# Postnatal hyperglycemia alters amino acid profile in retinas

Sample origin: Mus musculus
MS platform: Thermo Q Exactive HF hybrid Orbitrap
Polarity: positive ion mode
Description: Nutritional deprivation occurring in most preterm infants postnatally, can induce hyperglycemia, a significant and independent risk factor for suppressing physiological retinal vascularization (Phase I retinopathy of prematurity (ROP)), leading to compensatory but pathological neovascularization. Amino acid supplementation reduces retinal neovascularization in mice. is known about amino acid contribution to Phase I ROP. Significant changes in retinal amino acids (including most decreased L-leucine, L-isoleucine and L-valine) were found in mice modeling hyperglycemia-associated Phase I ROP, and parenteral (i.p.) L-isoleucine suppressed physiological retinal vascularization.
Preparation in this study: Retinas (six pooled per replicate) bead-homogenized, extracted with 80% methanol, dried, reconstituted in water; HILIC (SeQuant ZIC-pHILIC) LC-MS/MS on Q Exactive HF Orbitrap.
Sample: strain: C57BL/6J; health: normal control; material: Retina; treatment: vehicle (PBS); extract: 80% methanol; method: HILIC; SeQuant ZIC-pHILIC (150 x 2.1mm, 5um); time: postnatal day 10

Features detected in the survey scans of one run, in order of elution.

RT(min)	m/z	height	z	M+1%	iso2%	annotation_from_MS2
0.17	171.1489	1.1e6	1	6	-
0.17	136.0616	8.3e5	-	-	-
0.17	199.1802	5.6e5	1	8	-
0.46	128.9535	1.2e6	-	-	-
2.15	98.0718	3.8e5	-	-	-
2.22	102.1282	5.0e5	1	6	-
2.26	234.0768	8.9e5	1	6	3
2.26	98.0718	4.8e5	-	-	-
2.31	171.1127	8.5e5	-	-	-	C8H15N2O2+
2.42	836.5439	7.9e5	1	54	11
2.42	904.5915	4.7e5	1	55	21
2.42	92.0375	4.2e5	-	-	-
2.47	834.6008	4.0e6	1	50	13	PC 40:6, C48H84NO8P [M+H]+
2.47	792.5541	1.7e6	1	51	12	C45H79NO8P+
2.47	764.5227	8.6e5	1	50	14
2.47	878.5697	7.3e5	1	55	18
2.47	768.5542	6.1e5	1	46	10
2.47	554.1760	4.7e5	1	38	26
2.50	734.5695	1.3e7	1	44	10
2.50	760.5850	1.3e7	1	46	11	PC 34:1, C42H82NO8P [M+H]+
2.50	732.5541	5.2e6	1	41	-
2.50	806.5695	4.5e6	1	49	19	PC 38:6, C46H80NO8P [M+H]+
2.50	706.5384	3.5e6	1	38	8	PC 30:0, C38H76NO8P [M+H]+
2.50	371.3152	3.0e6	1	24	2	Di(2-ethylhexyl) adipate, C22H42O4 [M+H]+
2.50	388.3417	2.9e6	1	23	2
2.50	788.6168	2.5e6	1	46	13	PC 36:1, C44H86NO8P [M+H]+
2.50	810.6010	2.5e6	1	50	13
2.50	782.5696	2.4e6	1	47	21
2.50	758.5698	1.9e6	1	42	-
2.50	786.6011	1.4e6	1	48	-
2.50	748.5280	5.8e5	1	51	-
2.50	832.5854	5.7e5	1	51	-
2.50	480.1572	4.2e5	1	32	24
2.56	338.3413	4.5e5	1	22	-
2.59	223.0635	3.8e5	-	-	-
2.64	328.3207	5.2e6	1	19	2
2.64	376.2592	7.9e5	1	27	-
2.64	174.1277	6.8e5	1	12	-
2.66	393.2856	3.7e6	1	20	2
2.66	300.2894	1.4e6	1	16	-
2.66	259.1902	7.3e5	1	15	-
2.66	307.2165	5.0e5	1	25	-
2.66	279.2316	4.1e5	1	20	-
2.66	703.5752	3.8e5	1	38	-
2.69	404.2064	4.2e7	1	24	3	C22H30NO6+
2.69	387.1797	2.5e7	1	24	3	C22H27O6+
2.69	243.1827	7.1e5	-	-	-
2.69	508.1803	4.1e5	1	31	-
2.71	223.0963	1.0e7	1	12	1
2.71	177.0545	9.6e6	1	9	-
2.71	149.0233	8.0e6	1	7	-
2.71	267.1224	1.9e6	1	13	-	C14H19O5+
2.71	190.0497	1.3e6	1	11	-	C10H8NO3+
2.71	311.1849	5.7e5	1	19	-
2.71	195.0651	4.3e5	1	9	-
2.71	236.1126	4.1e5	-	-	-
2.74	105.0703	1.4e6	1	7	-	C8H9+
2.74	246.1520	7.5e5	1	14	-
2.74	121.0650	7.4e5	1	8	-
2.74	430.2028	6.7e5	-	-	-
2.79	316.2115	1.8e6	1	16	-
2.83	300.1591	2.4e6	1	18	2
2.86	272.1311	1.2e6	1	13	5	C13H22NO3S+
2.86	331.2046	1.2e6	1	14	4	C16H31N2O3S+
2.86	199.1803	9.7e5	1	9	-
2.86	251.9807	7.0e5	-	-	-
2.86	359.9874	6.0e5	-	-	-
2.88	229.1368	6.4e6	1	12	4	C11H21N2OS+
2.91	225.1959	6.7e6	1	11	1	Dicyclohexylurea, C13H24N2O [M+H]+
2.91	187.1262	1.1e6	1	6	-
2.91	238.0318	1.0e6	-	-	-
2.91	624.2724	4.0e5	1	40	33
2.93	220.0460	4.7e5	-	-	-
2.95	238.1650	1.4e6	1	14	34
2.98	238.0990	1.8e8	1	14	34	Ketamine, C13H16ClNO [M+H]+
2.98	207.0570	3.2e6	1	9	29	C12H12ClO+
2.98	125.0154	2.4e6	1	7	27	C7H6Cl+
2.98	179.0620	1.6e6	1	9	25	C11H12Cl+
2.98	220.0886	7.2e5	1	12	30
2.98	166.0417	6.5e5	-	-	-
3.00	213.1594	1.1e7	1	9	-
3.00	171.1490	9.1e6	1	7	-	C9H19N2O+
3.05	254.0939	6.3e5	1	13	29
3.09	224.0835	2.3e6	1	10	28
3.09	244.1903	2.0e6	1	11	-	C13H26NO3+
3.09	226.1800	6.8e5	1	13	-
3.11	221.0742	9.3e5	1	9	4
3.11	344.2791	8.5e5	1	21	-
3.13	195.1239	9.1e5	-	-	-	C9H15N4O+
3.15	74.0971	6.8e5	-	-	-
3.18	344.2276	7.0e5	1	13	-
3.18	190.0895	6.7e5	1	6	-
3.20	156.1382	2.1e6	1	6	2
3.20	157.1335	1.0e6	1	5	-	C8H17N2O+
3.25	300.2014	3.0e6	1	13	61	C12H26O7 [M+NH4]+
3.25	283.1748	8.2e5	1	10	-
3.25	194.1175	6.5e5	-	-	-
3.25	159.1128	5.5e5	1	5	-
3.27	314.2322	4.0e5	1	17	-
3.29	176.0739	6.2e6	1	6	3	C7H14NO2S+
